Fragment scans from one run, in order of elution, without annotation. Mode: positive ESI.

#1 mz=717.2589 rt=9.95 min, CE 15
strong (>30%): 89.059 578.106 686.037 689.922 695.260 707.431 715.642 715.656 717.267
medium (5-30%): 655.153 675.921 679.835 690.435 694.443 703.420 705.093 706.846 710.456

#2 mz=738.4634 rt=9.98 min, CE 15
strong (>30%): 738.456 738.470
medium (5-30%): 89.060 193.132 403.241 689.937 705.457 706.640 711.786 711.942 712.439 714.450 723.958 726.657 727.257 727.450 730.195 736.627

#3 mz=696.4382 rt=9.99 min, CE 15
strong (>30%): 89.059 431.254 445.278 497.303 545.099 618.384 636.392 649.399 656.069 658.244 662.748 665.739 668.406 668.935 670.405 683.233 683.676 689.922

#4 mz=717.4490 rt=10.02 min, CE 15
strong (>30%): 89.060 133.086 403.227 530.320 546.712 577.364 607.376 658.988 679.931 681.038 690.093 690.259 690.428 692.084 692.760 697.794 700.230 717.455

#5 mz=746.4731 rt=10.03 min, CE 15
strong (>30%): 746.465
medium (5-30%): 89.060 445.934 609.371 693.422 709.236 718.757 719.106 719.455 721.605 721.955 733.247 736.792 736.964 738.631 738.724 739.319 744.871

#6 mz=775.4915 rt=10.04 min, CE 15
strong (>30%): 746.128 775.492
medium (5-30%): 587.691 630.297 665.091 709.250 721.591 738.663 741.470 746.455 748.640 750.185 751.676 753.391 755.329 760.223 764.881 765.070

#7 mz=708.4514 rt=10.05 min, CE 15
strong (>30%): 452.668 483.554 542.993 637.372 640.650 662.801 667.914 671.422 673.247 680.429 680.589 688.615 697.089 699.569 700.779 701.704 706.845 708.453

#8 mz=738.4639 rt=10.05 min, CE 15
strong (>30%): 738.464
weak (<5%): 89.060 531.351 636.386 664.663 682.753 699.765 710.434 711.768 726.898 727.047 727.259 727.664 729.285 730.728 736.797 736.877 736.962

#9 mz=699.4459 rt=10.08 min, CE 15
strong (>30%): 510.322 627.394 658.580 675.429 675.758 681.410 690.434 697.933 699.438
medium (5-30%): 401.252 431.263 549.342 622.384 662.153 664.137 671.241 672.876 688.172

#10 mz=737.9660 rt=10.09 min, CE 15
strong (>30%): 737.968
medium (5-30%): 89.060 199.093 287.844 632.897 650.404 688.833 690.582 707.278 709.763 714.611 718.320 724.265 724.652 727.469 728.840 729.120 729.445

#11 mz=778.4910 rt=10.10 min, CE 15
strong (>30%): 674.419 698.408 721.681 747.263 747.460 747.662 750.290 750.467 758.591 758.801 760.991 762.484 766.127 766.475 767.886 767.900 768.320 778.502

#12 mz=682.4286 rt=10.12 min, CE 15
strong (>30%): 671.232 682.427
medium (5-30%): 89.059 536.740 565.658 622.384 653.064 653.582 657.264 662.546 662.806 663.180 664.178 665.409 671.218 672.739 673.068 679.426

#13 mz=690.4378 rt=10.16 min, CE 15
strong (>30%): 690.433
medium (5-30%): 89.061 476.291 537.765 586.377 607.173 609.076 636.396 651.389 663.728 665.029 669.984 677.228 680.420 680.500 682.410 684.358 688.931

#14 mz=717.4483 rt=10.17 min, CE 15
strong (>30%): 674.022 698.033 698.437 717.449
medium (5-30%): 133.086 640.743 657.549 661.770 671.429 675.934 684.736 697.452 702.191 703.245 707.031 707.112 712.036 712.200

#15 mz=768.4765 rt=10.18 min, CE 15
strong (>30%): 768.469 768.483
medium (5-30%): 431.259 596.753 709.606 724.276 733.256 741.128 741.276 741.296 741.308 741.619 747.332 748.959 750.119 756.125 756.266 757.758

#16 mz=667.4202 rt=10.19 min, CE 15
strong (>30%): 89.060 199.095 441.941 469.305 477.270 534.319 560.099 563.842 580.965 593.077 632.389 633.406 636.408 638.722 643.389 657.407 659.495 667.422

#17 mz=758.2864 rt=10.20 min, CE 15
strong (>30%): 184.073 756.676 758.297
medium (5-30%): 89.061 639.071 653.912 692.776 702.649 704.202 713.192 716.204 738.950 746.126 746.471 747.457 750.167 753.836 756.721

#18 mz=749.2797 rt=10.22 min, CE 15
strong (>30%): 89.061 438.058 472.782 600.030 683.655 696.596 709.864 715.792 722.020 724.446 724.460 726.956 729.443 731.116 734.445 735.635 737.234
medium (5-30%): 103.076

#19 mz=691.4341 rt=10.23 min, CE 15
strong (>30%): 133.086 691.430
medium (5-30%): 373.215 489.302 497.301 503.324 505.470 522.559 524.313 590.156 591.375 621.385 628.407 651.711 658.901 660.398 667.404 686.442

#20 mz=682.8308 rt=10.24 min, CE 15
strong (>30%): 401.250 682.823 682.836
medium (5-30%): 89.061 111.073 454.359 477.904 515.320 522.578 533.982 542.574 592.861 609.879 632.990 637.391 665.404 673.907 681.167

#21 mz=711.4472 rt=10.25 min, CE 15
strong (>30%): 403.230 513.309 530.824 642.608 661.079 694.200 701.930 701.942 705.705 711.441 711.456
medium (5-30%): 338.705 375.236 556.346 607.360 671.979 686.420 707.211

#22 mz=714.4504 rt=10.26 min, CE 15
strong (>30%): 101.058 133.086 233.813 396.240 403.232 450.263 636.371 647.742 667.745 670.087 680.218 685.099 695.433 704.594 712.840 712.853 712.927 714.441

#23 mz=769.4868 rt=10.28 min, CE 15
strong (>30%): 526.323 757.320 769.492
medium (5-30%): 89.060 442.773 577.084 607.366 608.365 626.992 653.584 701.553 724.448 737.123 741.465 752.455 759.480 767.479 767.891

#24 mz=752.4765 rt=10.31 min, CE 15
strong (>30%): 716.626 726.290 741.115 752.480
medium (5-30%): 359.203 498.295 649.416 666.235 673.413 690.576 725.295 726.455 726.637 726.728 741.469 741.637 741.673 750.749

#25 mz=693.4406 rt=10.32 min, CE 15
strong (>30%): 89.059 133.085 431.932 626.725 629.892 653.882 666.768 668.223 671.699 680.419 680.573 683.230 685.600 693.437
medium (5-30%): 460.276 560.843 627.389 672.881

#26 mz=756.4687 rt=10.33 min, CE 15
strong (>30%): 756.470
medium (5-30%): 89.060 133.086 184.071 441.265 476.285 549.674 602.479 626.138 719.949 723.848 729.118 729.452 730.134 731.431 732.074 744.070 744.285

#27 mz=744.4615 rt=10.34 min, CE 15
strong (>30%): 744.467
medium (5-30%): 89.059 442.267 698.455 709.782 712.254 716.606 716.803 717.102 717.297 729.273 729.962 731.621 732.440 732.671 736.122 736.943 740.511

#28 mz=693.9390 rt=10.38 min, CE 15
strong (>30%): 312.699 472.039 569.349 597.379 598.361 630.716 636.651 646.401 652.397 664.227 665.750 673.870 677.237 680.414 684.701 692.261 693.931 693.944

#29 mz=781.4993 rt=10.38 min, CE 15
strong (>30%): 184.073 740.792 748.065 753.804 756.463 756.880 758.136 767.727 770.268 770.617 773.773 781.500
medium (5-30%): 600.503 703.869 743.794 750.670 750.800 770.488

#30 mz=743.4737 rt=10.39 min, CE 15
strong (>30%): 89.061 665.399 711.632 719.940 732.453 733.959 743.476
medium (5-30%): 533.297 646.394 687.428 716.145 719.878 726.698 730.617 733.542 734.293 738.705 741.464

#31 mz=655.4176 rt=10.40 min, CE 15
strong (>30%): 655.412
medium (5-30%): 89.059 492.877 493.314 532.667 534.981 549.011 567.340 593.879 625.601 629.052 630.404 637.630 640.528 645.205 646.679 647.411 651.889

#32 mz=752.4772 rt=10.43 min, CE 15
strong (>30%): 89.060 479.147 555.009 567.115 686.029 690.278 698.690 705.838 721.573 722.447 729.285 729.699 730.716 735.324 750.942 750.956 752.473 752.488

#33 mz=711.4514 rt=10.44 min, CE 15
strong (>30%): 89.060 481.807 542.331 624.403 627.377 665.710 681.106 684.589 685.623 687.369 691.437 694.599 696.534 697.439 700.112 701.937 702.441 711.452

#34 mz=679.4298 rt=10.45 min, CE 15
strong (>30%): 615.173 653.741 665.219 679.424
medium (5-30%): 199.093 395.737 431.257 439.271 520.013 533.324 547.340 587.204 621.721 645.204 647.805 665.020 665.423 677.589

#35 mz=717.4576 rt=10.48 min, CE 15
strong (>30%): 522.658 565.741 672.174 689.439 692.423 717.451
medium (5-30%): 525.836 685.427 685.824 686.419 687.611 702.442 704.027 705.839 706.043 706.240 707.255 709.765

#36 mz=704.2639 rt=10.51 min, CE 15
strong (>30%): 89.059 401.924 408.423 415.259 537.321 558.668 621.385 654.299 661.420 665.911 667.579 673.080 677.021 680.254 691.638 699.553 702.440 702.605

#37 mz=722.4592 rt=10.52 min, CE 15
strong (>30%): 287.851 530.568 537.586 572.441 625.669 629.880 671.976 675.444 694.596 697.271 703.204 706.251 709.438 710.096 710.779 711.615 714.266 719.466

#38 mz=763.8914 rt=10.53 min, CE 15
strong (>30%): 423.259 476.356 504.904 520.726 549.341 596.255 598.281 690.185 699.004 719.287 727.047 734.044 735.276 750.454 750.466 750.694 755.980 760.513

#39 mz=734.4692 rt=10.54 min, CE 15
strong (>30%): 184.072 734.468
medium (5-30%): 427.259 451.277 656.744 665.742 679.916 680.275 697.632 700.013 704.440 707.582 709.181 710.028 720.850 723.448 724.433 725.768

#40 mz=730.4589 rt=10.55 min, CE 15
strong (>30%): 89.059 517.054 536.947 542.575 573.347 646.070 647.142 675.099 684.999 687.664 689.928 697.238 697.643 698.505 704.450 709.150 718.845 722.177

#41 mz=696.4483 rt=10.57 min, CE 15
strong (>30%): 397.034 416.762 453.271 457.030 534.328 540.826 541.345 586.363 623.856 641.224 657.186 665.423 669.568 674.725 687.708 691.167 691.654 694.596

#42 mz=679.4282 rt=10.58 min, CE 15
strong (>30%): 89.060 519.306 526.586 555.339 562.025 578.370 646.053 646.274 648.991 651.354 666.800 668.020 668.074 669.684 670.501 673.303 674.378 679.420

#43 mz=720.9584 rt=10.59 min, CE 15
strong (>30%): 89.059 472.551 518.672 534.317 569.369 631.389 650.239 661.418 672.268 683.158 686.418 694.596 697.259 701.777 706.433 709.259 711.785 718.123

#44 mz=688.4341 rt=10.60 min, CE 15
strong (>30%): 688.433
medium (5-30%): 435.947 499.308 513.050 602.888 612.785 631.725 634.067 654.414 658.414 660.566 660.741 672.091 674.111 675.951 677.221 680.248 682.555

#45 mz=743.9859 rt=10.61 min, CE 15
strong (>30%): 89.059 285.166 543.345 645.755 673.701 703.142 709.850 715.858 721.287 723.448 724.865 727.632 729.131 730.064 732.103 736.640 742.464 743.986

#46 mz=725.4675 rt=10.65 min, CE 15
strong (>30%): 475.278 476.287 510.050 528.317 582.531 682.913 687.077 687.673 690.398 697.270 701.310 704.429 706.100 708.770 712.241 716.605 719.456 725.459

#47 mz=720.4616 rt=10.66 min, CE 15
strong (>30%): 461.284 489.310 563.675 606.177 637.589 638.406 657.192 677.765 686.432 688.231 691.668 696.772 704.104 708.850 711.449 711.788 712.156 712.376

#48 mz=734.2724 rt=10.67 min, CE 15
strong (>30%): 133.084 184.074 410.250 426.422 460.538 578.655 613.386 637.390 650.730 696.923 709.100 709.249 712.167 714.944 717.852 721.456 724.125 724.986

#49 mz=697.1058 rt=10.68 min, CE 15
strong (>30%): 635.899 672.592 695.436 697.096 697.111
medium (5-30%): 133.087 177.115 479.039 555.839 584.625 599.352 644.385 644.522 670.638 674.427 681.690 686.086 688.422

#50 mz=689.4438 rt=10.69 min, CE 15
strong (>30%): 438.257 490.289 528.662 531.082 567.351 665.077 665.250 665.424 667.836 668.625 669.337 680.594 680.916 689.442
medium (5-30%): 496.108 614.377 654.420 677.018

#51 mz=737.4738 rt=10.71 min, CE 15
strong (>30%): 737.469
medium (5-30%): 89.058 409.251 484.300 505.314 609.711 622.397 641.139 694.895 697.685 700.249 714.430 723.714 725.266 726.121 726.297 735.257 735.708

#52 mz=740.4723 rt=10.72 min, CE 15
strong (>30%): 380.214 479.301 538.087 595.365 603.376 630.884 694.937 697.295 709.048 714.617 714.933 724.655 726.855 730.948 732.333 738.796 738.941 740.483

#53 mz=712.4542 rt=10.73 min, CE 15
strong (>30%): 705.288 712.452
medium (5-30%): 89.058 193.132 541.337 590.348 602.611 641.611 659.409 674.417 676.540 679.622 680.424 690.860 699.842 699.924 704.008 709.310

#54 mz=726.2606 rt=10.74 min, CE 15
strong (>30%): 89.059 646.066 689.977 696.943 697.108 698.615 703.439 704.595 704.610 714.093 714.449 716.773 724.634 726.254
medium (5-30%): 606.984 653.172 714.611 724.611

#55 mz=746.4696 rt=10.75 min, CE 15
strong (>30%): 746.462
medium (5-30%): 517.987 527.065 679.424 709.452 711.443 711.874 712.028 718.232 718.945 719.708 723.425 723.999 724.458 728.947 734.123 736.786 738.632

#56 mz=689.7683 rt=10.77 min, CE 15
strong (>30%): 688.230 689.768
medium (5-30%): 89.060 383.898 406.120 496.454 522.713 528.516 609.964 658.239 663.551 664.088 667.432 668.590 670.427 679.825 680.079 680.252

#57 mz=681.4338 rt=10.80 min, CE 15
strong (>30%): 337.211 440.942 445.273 482.116 489.692 639.012 645.140 653.738 657.540 659.135 664.609 665.113 669.088 670.582 671.410 672.763 679.626 681.428

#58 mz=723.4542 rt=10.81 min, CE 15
strong (>30%): 708.643 723.453
medium (5-30%): 89.060 374.233 413.012 472.780 505.302 514.823 582.030 625.713 680.669 682.256 697.095 697.439 698.854 705.777 711.658 717.182

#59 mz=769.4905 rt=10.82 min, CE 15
strong (>30%): 365.757 418.251 468.308 468.781 577.622 664.427 701.306 703.843 731.287 740.629 743.288 745.744 746.580 751.976 755.864 756.088 767.675 769.485

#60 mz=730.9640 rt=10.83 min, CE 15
strong (>30%): 699.775 730.962
medium (5-30%): 89.059 383.028 437.267 490.042 558.596 572.167 572.520 663.078 669.251 669.408 694.433 699.429 705.002 706.943 724.779 729.449

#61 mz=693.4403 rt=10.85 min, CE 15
strong (>30%): 344.219 424.252 475.783 560.744 625.636 628.387 662.026 670.090 671.991 675.423 675.851 677.450 679.448 679.832 685.425 686.157 690.404 693.433

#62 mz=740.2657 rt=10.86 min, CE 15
strong (>30%): 89.059 566.761 576.691 594.574 628.391 633.154 682.590 713.675 718.435 730.067 731.122 736.339 738.263 738.474 738.617 738.631 738.662 738.706

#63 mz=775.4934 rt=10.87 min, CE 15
strong (>30%): 89.061 359.822 447.030 512.303 573.368 578.350 600.127 670.422 713.766 715.861 736.469 753.160 753.460 753.891 761.879 765.292 770.477 775.495

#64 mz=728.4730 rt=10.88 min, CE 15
strong (>30%): 417.241 472.522 567.354 617.374 625.650 665.422 697.444 705.296 707.197 710.163 712.520 713.787 717.120 719.933 725.331 726.725 726.954 728.472

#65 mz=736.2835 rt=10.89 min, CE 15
strong (>30%): 89.061 315.699 497.828 560.845 577.349 580.743 594.771 646.272 665.412 694.936 706.957 707.113 707.952 709.268 711.867 721.040 723.449 732.066

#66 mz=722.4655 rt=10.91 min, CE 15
strong (>30%): 208.120 477.806 548.361 621.376 659.256 668.580 681.064 682.225 682.319 695.425 698.469 702.452 702.462 707.949 709.444 711.570 716.781 720.659

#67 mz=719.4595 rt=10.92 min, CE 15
strong (>30%): 457.027 459.795 460.784 563.358 588.868 597.961 639.637 651.153 662.405 667.924 671.189 682.701 683.987 688.633 694.870 697.633 702.615 709.043

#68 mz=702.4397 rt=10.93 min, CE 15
strong (>30%): 89.062 103.075 133.085 456.289 472.281 495.501 574.592 576.595 647.322 649.919 674.015 675.092 675.262 677.843 682.085 687.933 702.430 702.448

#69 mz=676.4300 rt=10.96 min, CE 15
strong (>30%): 89.061 133.084 199.094 400.974 401.251 470.957 511.317 516.119 518.567 525.838 597.196 604.407 622.388 643.397 652.826 660.412 662.203 676.434

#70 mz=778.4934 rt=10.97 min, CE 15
strong (>30%): 597.486 598.485 651.630 721.481 741.260 743.126 745.631 778.490
medium (5-30%): 421.920 446.259 461.028 679.683 682.623 722.492 730.448 765.805 767.686 776.874

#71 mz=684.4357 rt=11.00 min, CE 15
strong (>30%): 89.059 485.303 505.313 541.829 621.589 626.191 635.395 636.549 646.649 650.599 653.021 654.616 658.748 670.414 673.416 675.094 675.427 676.440

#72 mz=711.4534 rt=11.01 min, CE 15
strong (>30%): 89.059 295.200 309.220 486.811 639.889 653.430 668.744 683.113 688.986 689.014 689.278 699.013 699.276 701.948 702.102 704.864 709.924 711.457

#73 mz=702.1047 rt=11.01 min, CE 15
strong (>30%): 431.975 437.069 444.292 447.277 507.315 522.079 583.676 615.119 653.210 664.921 665.039 665.621 687.142 689.422 691.840 695.463 700.435 702.106

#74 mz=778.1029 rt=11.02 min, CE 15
strong (>30%): 577.646 583.042 638.903 639.169 641.383 645.740 651.152 721.477 744.470 748.061 750.481 750.805 756.034 762.492 763.484 763.503 772.997 773.945

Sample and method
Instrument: Waters SYNAPT G2-S
